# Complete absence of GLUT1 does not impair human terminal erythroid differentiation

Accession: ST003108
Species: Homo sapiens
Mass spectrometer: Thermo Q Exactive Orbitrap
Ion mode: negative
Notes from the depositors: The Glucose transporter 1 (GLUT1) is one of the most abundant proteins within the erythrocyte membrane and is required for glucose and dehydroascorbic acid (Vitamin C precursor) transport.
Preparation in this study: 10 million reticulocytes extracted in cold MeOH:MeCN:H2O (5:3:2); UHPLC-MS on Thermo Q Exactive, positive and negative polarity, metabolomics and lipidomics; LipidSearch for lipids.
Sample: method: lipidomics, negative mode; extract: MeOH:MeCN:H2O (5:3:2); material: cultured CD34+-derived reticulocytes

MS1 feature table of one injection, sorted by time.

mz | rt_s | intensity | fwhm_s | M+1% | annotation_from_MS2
338.9885 | 12 | 6.0e5 | 5 | - |
191.0189 | 14 | 5.3e7 | 4 | - |
297.0468 | 14 | 4.4e7 | 4 | - |
306.0764 | 14 | 4.1e7 | 4 | 10 |
302.0516 | 14 | 2.6e7 | 3 | 12 |
320.0621 | 14 | 2.4e7 | 4 | 13 |
240.0509 | 14 | 9.5e6 | 3 | - |
179.0552 | 14 | 8.9e6 | 4 | - |
342.0441 | 14 | 7.4e6 | 4 | - | C11H13NNaO10-
328.0584 | 14 | 6.9e6 | 4 | - |
146.0447 | 14 | 5.7e6 | 4 | - |
346.0557 | 14 | 1.8e6 | 4 | - |
261.0285 | 14 | 1.7e6 | 4 | - |
426.0222 | 14 | 1.4e6 | 5 | - |
161.0445 | 14 | 1.1e6 | 4 | - |
264.9519 | 14 | 9.0e5 | 5 | - |
251.0703 | 14 | 8.8e5 | 6 | - |
527.9704 | 14 | 7.9e5 | 6 | - |
166.9740 | 14 | 2.5e5 | 8 | - |
237.0911 | 15 | 2.1e8 | 5 | - |
215.0322 | 15 | 1.8e7 | 4 | - |
245.0929 | 15 | 7.1e6 | 5 | 14 | N-Acetyltryptophan, C13H14N2O3 [M-H]-
217.0293 | 15 | 6.6e6 | 4 | - |
311.0241 | 15 | 4.6e6 | 4 | - |
292.8456 | 15 | 3.4e6 | 4 | - |
313.0213 | 15 | 1.7e6 | 4 | - |
377.0533 | 15 | 1.2e6 | 5 | - |
435.0118 | 15 | 1.1e6 | 4 | - |
234.8686 | 15 | 9.2e5 | 5 | - |
236.8658 | 15 | 5.8e5 | 5 | - |
364.0261 | 15 | 5.8e5 | 5 | - |
379.0501 | 15 | 4.2e5 | 5 | - |
319.0945 | 16 | 2.4e7 | 6 | 11 |
338.9372 | 16 | 4.4e6 | 5 | - |
256.9341 | 16 | 3.2e6 | 5 | - |
314.8930 | 16 | 2.9e6 | 5 | - |
316.8898 | 16 | 2.8e6 | 6 | - |
340.9342 | 16 | 2.8e6 | 4 | - |
354.9113 | 16 | 2.4e6 | 5 | - |
258.9312 | 16 | 2.0e6 | 4 | - |
332.8640 | 16 | 1.9e6 | 4 | - |
420.9406 | 16 | 1.8e6 | 4 | - |
436.9144 | 16 | 1.7e6 | 5 | - |
330.8669 | 16 | 1.5e6 | 4 | - |
234.8866 | 16 | 1.5e6 | 4 | - |
356.9083 | 16 | 1.4e6 | 5 | - |
181.0709 | 16 | 1.3e6 | 6 | - |
422.9376 | 16 | 1.2e6 | 4 | - |
459.0565 | 16 | 1.2e6 | 5 | - |
272.9083 | 16 | 1.1e6 | 5 | - |
412.8701 | 16 | 9.8e5 | 4 | - |
414.8669 | 16 | 9.7e5 | 4 | - |
496.8703 | 16 | 9.0e5 | 4 | - |
203.0199 | 16 | 8.8e5 | 6 | - |
174.9300 | 16 | 8.5e5 | 4 | - |
316.8720 | 16 | 6.8e5 | 5 | - |
250.8606 | 16 | 6.3e5 | 4 | - |
450.9858 | 16 | 6.3e5 | 4 | - |
541.0594 | 16 | 6.2e5 | 7 | - |
532.9889 | 16 | 6.0e5 | 4 | - |
176.9272 | 16 | 5.9e5 | 4 | - |
248.8634 | 16 | 5.2e5 | 6 | - |
401.1296 | 16 | 5.0e5 | 6 | - |
250.8426 | 16 | 4.9e5 | 5 | - |
286.9340 | 16 | 4.9e5 | 13 | - |
461.0534 | 16 | 4.2e5 | 6 | - |
305.0231 | 17 | 1.9e7 | 6 | 10 |
387.0262 | 17 | 1.7e7 | 6 | 10 |
223.0195 | 17 | 1.2e7 | 6 | 7 |
469.0292 | 17 | 8.1e6 | 4 | 15 |
280.9786 | 17 | 5.8e6 | 5 | - |
362.9819 | 17 | 5.6e6 | 5 | - |
551.0326 | 17 | 4.3e6 | 4 | 15 |
378.9557 | 17 | 3.2e6 | 6 | 9 |
401.0976 | 17 | 2.7e6 | 6 | - |
444.9850 | 17 | 2.6e6 | 5 | - |
282.9578 | 17 | 2.6e6 | 7 | - |
198.9748 | 17 | 2.5e6 | 5 | - |
460.9590 | 17 | 2.4e6 | 5 | 10 |
542.9621 | 17 | 2.3e6 | 5 | - |
296.9525 | 17 | 2.2e6 | 5 | - |
335.0686 | 17 | 2.1e6 | 6 | - |
282.9757 | 17 | 2.0e6 | 5 | - |
178.9718 | 17 | 2.0e6 | 7 | - |
298.9317 | 17 | 1.9e6 | 6 | - |
633.0358 | 17 | 1.7e6 | 4 | - |
364.9787 | 17 | 1.7e6 | 5 | - |
526.9879 | 17 | 1.4e6 | 4 | - |
258.9132 | 17 | 1.3e6 | 6 | - |
499.0749 | 17 | 1.2e6 | 5 | - |
364.9607 | 17 | 1.2e6 | 5 | - |
394.9295 | 17 | 1.1e6 | 5 | - |
380.9348 | 17 | 1.1e6 | 6 | - |
616.8946 | 17 | 9.1e5 | 4 | - |
327.0963 | 17 | 9.0e5 | 4 | - |
298.9497 | 17 | 8.9e5 | 5 | - |
715.0387 | 17 | 8.5e5 | 4 | - |
200.9719 | 17 | 8.1e5 | 5 | - |
544.9596 | 17 | 7.9e5 | 5 | - |
608.9912 | 17 | 7.4e5 | 4 | - |
560.9333 | 17 | 6.3e5 | 5 | - |
200.9539 | 17 | 6.3e5 | 6 | - |
698.8982 | 17 | 5.9e5 | 5 | - |
700.8963 | 17 | 5.1e5 | 4 | - |
663.0811 | 17 | 5.1e5 | 5 | - |
714.8715 | 17 | 5.1e5 | 5 | - |
632.8688 | 17 | 4.6e5 | 5 | - |
446.9640 | 17 | 4.6e5 | 5 | - |
484.1043 | 17 | 4.0e5 | 4 | - |
626.9643 | 17 | 3.8e5 | 5 | - |
780.9011 | 17 | 3.7e5 | 5 | - |
684.9228 | 17 | 3.7e5 | 4 | - |
634.8667 | 17 | 3.4e5 | 5 | - |
214.9489 | 17 | 3.4e5 | 5 | - |
520.8961 | 17 | 3.2e5 | 5 | - |
132.9451 | 17 | 3.2e5 | 5 | - |
573.0071 | 17 | 3.1e5 | 4 | - |
797.0438 | 17 | 3.1e5 | 6 | - |
721.0404 | 17 | 3.0e5 | 4 | - |
729.1107 | 17 | 2.9e5 | 4 | - |
716.8714 | 17 | 2.9e5 | 5 | - |
372.8643 | 17 | 2.7e5 | 6 | - |
552.8628 | 17 | 2.7e5 | 5 | - |
690.9942 | 17 | 2.7e5 | 5 | - |
559.0308 | 17 | 2.7e5 | 4 | - |
692.8241 | 17 | 2.6e5 | 4 | - |
320.0342 | 17 | 2.4e5 | 5 | - |
337.0659 | 17 | 2.0e5 | 5 | - |
350.0403 | 17 | 1.7e5 | 7 | - |
141.0157 | 18 | 5.0e7 | 7 | 5 |
403.0000 | 18 | 6.2e6 | 5 | 10 |
320.9970 | 18 | 4.7e6 | 5 | 9 |
485.0033 | 18 | 4.2e6 | 5 | - |
156.9898 | 18 | 3.5e6 | 7 | - |
567.0063 | 18 | 3.0e6 | 5 | 16 |
418.9741 | 18 | 2.3e6 | 5 | 7 |
500.9773 | 18 | 2.2e6 | 5 | - |
353.0489 | 18 | 2.2e6 | 6 | - |
582.9804 | 18 | 2.0e6 | 5 | 17 |
649.0098 | 18 | 1.6e6 | 5 | - |
558.9359 | 18 | 1.4e6 | 5 | - |
238.9936 | 18 | 1.4e6 | 5 | - |
664.9836 | 18 | 1.4e6 | 5 | - |
476.9326 | 18 | 1.3e6 | 5 | - |
624.9652 | 18 | 1.3e6 | 5 | - |
640.9392 | 18 | 1.2e6 | 5 | 19 |
336.9711 | 18 | 9.6e5 | 5 | - |
731.0130 | 18 | 8.7e5 | 5 | - |
722.9426 | 18 | 8.6e5 | 5 | - |
581.0782 | 18 | 8.5e5 | 5 | - |
746.9858 | 18 | 8.2e5 | 6 | - |
598.9543 | 18 | 7.8e5 | 4 | - |
656.9128 | 18 | 7.7e5 | 4 | - |
706.9682 | 18 | 7.1e5 | 5 | - |
417.0717 | 18 | 7.1e5 | 5 | - |
738.9164 | 18 | 7.0e5 | 4 | - |
680.9575 | 18 | 6.9e5 | 4 | - |
462.9381 | 18 | 6.6e5 | 6 | - |
574.9097 | 18 | 6.5e5 | 5 | - |
478.9303 | 18 | 6.0e5 | 5 | - |
516.9510 | 18 | 6.0e5 | 4 | - |
396.9086 | 18 | 5.9e5 | 4 | - |
396.9268 | 18 | 5.2e5 | 5 | - |
434.9478 | 18 | 5.1e5 | 4 | - |
314.9057 | 18 | 5.0e5 | 6 | - |
762.9603 | 18 | 4.8e5 | 4 | - |
312.9266 | 18 | 4.7e5 | 5 | - |
478.9117 | 18 | 4.3e5 | 4 | - |
492.9070 | 18 | 4.2e5 | 5 | - |
679.0557 | 18 | 3.5e5 | 4 | - |
724.9420 | 18 | 3.3e5 | 5 | - |
502.9743 | 18 | 2.9e5 | 4 | - |
560.9140 | 18 | 2.7e5 | 4 | - |
158.9879 | 18 | 2.4e5 | 6 | - |
410.9036 | 18 | 2.4e5 | 4 | - |
314.9240 | 18 | 2.1e5 | 5 | - |
259.0733 | 18 | 1.6e5 | 6 | - |
345.0156 | 20 | 3.1e5 | 5 | - |
360.9895 | 21 | 1.8e5 | 5 | - |
505.9885 | 22 | 2.8e5 | 16 | 15 |
158.9744 | 23 | 3.8e5 | 12 | - |
253.0863 | 23 | 2.1e5 | 15 | - |
235.0756 | 24 | 2.6e5 | 17 | 9 |
242.1759 | 25 | 4.6e5 | 3 | 14 | C13H24NO3-
144.0443 | 25 | 2.7e5 | 4 | 9 |
165.0399 | 28 | 2.1e5 | 6 | - |
221.1179 | 29 | 4.7e5 | 4 | 11 |
143.1066 | 42 | 1.2e6 | 5 | 9 |
309.1709 | 48 | 2.8e5 | 5 | 21 |
192.0659 | 53 | 1.7e5 | 9 | 10 |
178.8581 | 58 | 2.0e5 | 32 | - |
293.1758 | 60 | 8.8e6 | 4 | 18 |
220.1463 | 60 | 3.9e5 | 4 | - |
236.1050 | 60 | 3.0e6 | 4 | 14 |
221.1542 | 60 | 1.9e6 | 4 | 15 |
375.1788 | 60 | 3.9e5 | 4 | 21 |
277.1808 | 61 | 2.5e5 | 5 | 17 |
177.8591 | 61 | 2.1e5 | 32 | - |
180.8586 | 62 | 3.0e5 | 32 | - |
174.8600 | 62 | 2.0e5 | 32 | - |
319.0945 | 64 | 1.8e5 | 8 | 11 |
237.0910 | 64 | 3.7e6 | 9 | 8 |
134.8934 | 64 | 8.9e5 | 26 | - |
136.8905 | 64 | 3.2e5 | 24 | - |
417.2284 | 68 | 1.7e5 | 3 | 25 |
318.9799 | 68 | 3.6e5 | 3 | 6 |
407.2803 | 69 | 1.9e5 | 3 | 26 |
673.1869 | 71 | 1.2e6 | 3 | 40 |
157.1224 | 71 | 1.4e6 | 4 | 10 |
203.0224 | 75 | 1.7e5 | 110 | - |
291.0696 | 75 | 2.0e7 | 3 | 16 |
248.0146 | 75 | 2.7e5 | 3 | 10 |
201.0248 | 76 | 1.1e6 | 122 | - |
249.1493 | 78 | 2.9e5 | 3 | 15 |
223.1335 | 79 | 2.6e6 | 3 | 14 | C13H19O3-
195.1384 | 79 | 2.1e5 | 3 | 12 |
223.0279 | 85 | 4.9e6 | 3 | - |
239.0593 | 85 | 2.1e6 | 3 | 2 |
224.0271 | 85 | 6.4e5 | 3 | 9 |
225.0248 | 85 | 4.7e5 | 3 | - |
240.0582 | 85 | 2.6e5 | 3 | 10 |
368.9766 | 86 | 6.8e5 | 3 | 8 |
412.9666 | 86 | 2.4e5 | 2 | 9 |
471.2600 | 86 | 2.5e5 | 3 | 26 |
280.0614 | 88 | 3.0e5 | 3 | 16 |
265.1809 | 89 | 1.8e5 | 3 | 19 |
277.1806 | 90 | 2.0e8 | 3 | 19 |
359.1838 | 90 | 1.8e6 | 3 | 20 |
275.1654 | 90 | 9.7e5 | 3 | 17 |
299.1624 | 90 | 8.2e5 | 3 | 16 |
213.5723 | 90 | 7.8e5 | 3 | - |
205.1590 | 90 | 7.0e5 | 3 | 17 |
158.9744 | 90 | 5.8e5 | 28 | - |
247.1701 | 90 | 5.5e5 | 3 | 14 |
577.3509 | 90 | 4.3e5 | 2 | - |
315.1366 | 90 | 3.9e5 | 3 | 23 |
233.1906 | 90 | 3.1e5 | 3 | - |
362.1584 | 90 | 2.8e5 | 3 | - |
453.1429 | 90 | 2.6e5 | 3 | - |
454.1405 | 90 | 2.5e5 | 3 | 40 |
435.1698 | 90 | 1.8e5 | 3 | 17 |
235.9733 | 91 | 1.6e6 | 118 | - |
231.1749 | 91 | 7.5e5 | 3 | 14 |
277.6626 | 91 | 6.2e5 | 3 | 17 |
276.6959 | 91 | 3.3e5 | 3 | 22 |
276.7046 | 91 | 2.3e5 | 3 | - |
419.1925 | 91 | 2.1e5 | 3 | 30 |
217.0026 | 91 | 1.5e6 | 121 | 7 |
146.9648 | 91 | 6.8e5 | 90 | - |
293.1759 | 91 | 4.9e5 | 3 | 21 | C17H25O4-
234.9755 | 92 | 1.0e6 | 124 | - |
171.1381 | 96 | 9.3e5 | 4 | 11 |
263.1653 | 100 | 2.8e5 | 2 | 16 |
339.1197 | 101 | 5.1e5 | 5 | 17 |
351.1198 | 101 | 6.9e5 | 6 | 19 |
525.2495 | 102 | 3.1e5 | 6 | 36 |
395.2437 | 102 | 1.3e7 | 3 | 25 |
458.2396 | 102 | 1.5e6 | 3 | 24 |
431.2204 | 102 | 5.4e5 | 3 | 25 |
391.2856 | 102 | 1.9e5 | 6 | 23 |
393.2284 | 103 | 5.5e5 | 3 | 25 |
401.3019 | 103 | 3.3e5 | 2 | 22 |
351.2177 | 105 | 2.2e5 | 2 | 22 |
271.2279 | 105 | 7.1e5 | 11 | 18 |
194.0816 | 105 | 5.5e5 | 3 | 11 |
293.1760 | 106 | 1.7e5 | 3 | 17 |
265.1478 | 110 | 1.1e7 | 2 | 13 |
297.1529 | 112 | 9.6e6 | 3 | 17 |
185.1539 | 113 | 5.4e5 | 17 | 11 |
321.1741 | 113 | 4.7e5 | 2 | 17 |
295.2280 | 115 | 2.0e5 | 3 | 17 |
313.0787 | 116 | 4.0e5 | 3 | - |
297.0472 | 116 | 2.4e5 | 3 | - |
158.9745 | 117 | 6.1e5 | 8 | - |
309.1743 | 117 | 2.9e6 | 2 | 16 |
422.3277 | 118 | 8.7e5 | 3 | 27 |
233.1544 | 118 | 8.6e5 | 2 | 17 |
279.1635 | 119 | 4.9e5 | 2 | 13 |
269.2123 | 119 | 7.3e5 | 17 | - |
353.2002 | 120 | 2.3e6 | 2 | 17 |
537.3223 | 120 | 1.8e5 | 2 | 35 |
311.1686 | 120 | 2.4e7 | 3 | 19 |
393.1718 | 120 | 2.1e5 | 3 | 25 |
396.1461 | 120 | 2.0e5 | 3 | 18 |
397.2263 | 121 | 1.5e6 | 2 | 19 |
158.9744 | 121 | 7.5e5 | 9 | - |
544.2681 | 121 | 1.8e5 | 3 | 26 |
441.2527 | 121 | 8.7e5 | 2 | 20 |
485.2789 | 121 | 4.9e5 | 2 | 23 |
529.3050 | 121 | 2.9e5 | 2 | 27 |
376.2258 | 122 | 4.2e5 | 12 | 22 |
429.3334 | 124 | 3.3e5 | 2 | 24 |
421.2267 | 124 | 1.9e5 | 2 | 24 |
507.2729 | 125 | 1.8e5 | 2 | 32 |
199.1697 | 125 | 6.5e6 | 3 | 13 |
323.1899 | 125 | 2.2e5 | 3 | 18 |
293.1793 | 127 | 3.4e6 | 2 | 15 |
325.1841 | 128 | 2.8e7 | 3 | 20 |
243.8991 | 128 | 1.6e6 | 18 | - |
245.8945 | 128 | 6.5e5 | 16 | - |
244.8969 | 128 | 6.3e5 | 22 | - |
271.2279 | 128 | 6.1e5 | 4 | 18 | C16H31O3-
198.9036 | 128 | 3.7e5 | 9 | - |
407.1872 | 128 | 2.7e5 | 3 | 26 |
410.1617 | 128 | 2.5e5 | 3 | 19 |
217.8777 | 128 | 2.3e5 | 25 | - |
209.9485 | 128 | 2.2e5 | 32 | 12 |
147.7888 | 128 | 1.8e5 | 3 | - |
299.2591 | 129 | 1.4e6 | 8 | 19 |
250.1446 | 129 | 5.0e5 | 2 | 14 |
339.1814 | 129 | 3.0e5 | 3 | 18 |
539.3378 | 130 | 3.3e5 | 2 | 39 |
557.3490 | 130 | 2.6e5 | 2 | 37 |
533.2885 | 130 | 1.9e5 | 2 | 36 |
263.1652 | 130 | 1.7e5 | 3 | - |
666.0599 | 130 | 6.3e6 | 5 | 47 |
664.0655 | 130 | 3.1e5 | 5 | 39 |
297.2435 | 132 | 1.7e6 | 10 | 20 |
669.4013 | 132 | 4.0e5 | 2 | 45 |
378.2415 | 133 | 2.4e6 | 10 | 21 |
337.2056 | 133 | 1.0e6 | 2 | 18 |
602.3475 | 133 | 1.9e5 | 2 | 39 |
165.0399 | 133 | 4.6e5 | 3 | - |
149.0084 | 133 | 3.0e5 | 3 | - |
225.1856 | 133 | 2.9e5 | 4 | 13 |
450.3590 | 133 | 1.7e5 | 3 | 27 |
539.3379 | 134 | 7.4e5 | 2 | 34 | C33H47O6-
509.2885 | 134 | 2.2e5 | 5 | 28 |
307.1949 | 134 | 1.9e5 | 3 | 17 |
500.2784 | 135 | 2.7e6 | 2 | 27 |
381.2316 | 135 | 7.0e5 | 3 | 18 |
339.1998 | 135 | 1.4e7 | 3 | 21 |
578.3464 | 135 | 1.2e6 | 2 | 31 |
158.9744 | 135 | 7.9e5 | 9 | - |
425.2579 | 135 | 5.1e5 | 2 | 19 |
469.2839 | 135 | 3.0e5 | 2 | 23 |
559.3043 | 135 | 1.7e5 | 4 | 28 |
513.3098 | 135 | 1.6e5 | 2 | 27 |
213.1854 | 136 | 1.1e6 | 4 | 13 |
528.2732 | 137 | 5.8e5 | 3 | 27 |
597.3436 | 137 | 1.8e5 | 4 | 42 |
205.1591 | 139 | 5.2e6 | 3 | 15 |
599.3592 | 139 | 4.9e6 | 3 | 38 |
662.3549 | 139 | 2.1e6 | 3 | 37 |
683.3916 | 139 | 4.6e5 | 3 | 37 |
526.2940 | 139 | 3.1e5 | 3 | 28 |
635.3360 | 139 | 2.2e5 | 2 | 45 |
759.3422 | 139 | 1.7e5 | 2 | 60 |
380.2574 | 139 | 3.0e5 | 13 | 23 |
664.4200 | 140 | 1.8e5 | 2 | 38 |
755.4381 | 141 | 2.6e5 | 2 | 44 |
321.2107 | 141 | 2.5e5 | 2 | 18 |
604.3625 | 141 | 2.0e5 | 2 | 33 |
464.2782 | 141 | 5.5e5 | 2 | 23 | LPE 17:1, C22H44NO7P [M-H]-
554.3463 | 142 | 1.1e7 | 2 | 29 |
480.3094 | 142 | 1.0e6 | 2 | 22 |
557.3206 | 142 | 1.7e5 | 2 | 30 |
636.3501 | 142 | 1.7e5 | 2 | 28 |
299.2591 | 143 | 9.8e5 | 3 | 20 |
239.2013 | 143 | 4.6e5 | 5 | 16 |
599.3204 | 143 | 4.9e6 | 3 | 30 | LPI 18:0, C27H53O12P [M-H]-
524.2993 | 143 | 1.5e6 | 3 | 26 |
299.2017 | 143 | 5.6e5 | 3 | 22 |
654.3627 | 143 | 5.5e5 | 3 | 35 |
640.3472 | 143 | 2.0e5 | 3 | 28 |
473.2825 | 144 | 6.1e6 | 3 | 31 |
452.2783 | 144 | 1.9e6 | 3 | 24 | LPE 16:0, C21H44NO7P [M-H]-
622.3363 | 144 | 6.4e5 | 3 | 30 |
489.2776 | 144 | 2.4e5 | 3 | 38 |
538.3148 | 144 | 2.3e5 | 3 | - |
582.3416 | 144 | 2.3e5 | 3 | 32 |
502.2942 | 144 | 1.7e5 | 4 | 28 |
550.3151 | 145 | 2.4e5 | 3 | - |
227.2012 | 145 | 3.2e7 | 3 | 15 |
580.3621 | 145 | 2.6e6 | 3 | 34 |
158.9744 | 145 | 1.1e6 | 10 | - |
309.2048 | 145 | 4.5e5 | 3 | 17 |
277.2172 | 145 | 2.7e5 | 4 | 18 |
341.2697 | 145 | 2.5e5 | 3 | 24 |
506.3246 | 145 | 2.0e5 | 4 | 29 |
528.3096 | 146 | 1.2e6 | 4 | 31 | LPE 22:4, C27H48NO7P [M-H]-
687.4117 | 146 | 1.0e6 | 2 | 43 |
750.4072 | 146 | 3.9e5 | 6 | 47 |
507.3114 | 147 | 1.9e5 | 2 | 33 |
478.2939 | 147 | 7.1e5 | 4 | 25 |
650.3678 | 147 | 2.1e5 | 3 | 34 |
524.3511 | 147 | 1.6e5 | 2 | - |
540.3673 | 148 | 5.7e5 | 3 | 28 |
671.4170 | 148 | 4.7e5 | 6 | 43 |
740.4726 | 148 | 4.5e5 | 3 | 41 |
538.3515 | 148 | 1.9e5 | 4 | 30 |
395.2437 | 149 | 4.3e6 | 3 | 24 |
734.4127 | 149 | 1.8e6 | 2 | 41 |
831.4000 | 149 | 5.6e5 | 2 | 52 |
773.4850 | 149 | 3.8e5 | 3 | 52 |
755.4493 | 149 | 3.5e5 | 2 | 51 |
556.3045 | 149 | 2.4e5 | 2 | - |
707.3938 | 149 | 1.9e5 | 2 | 42 |
553.3537 | 149 | 1.7e5 | 2 | - |
568.3622 | 149 | 8.7e5 | 5 | 30 |
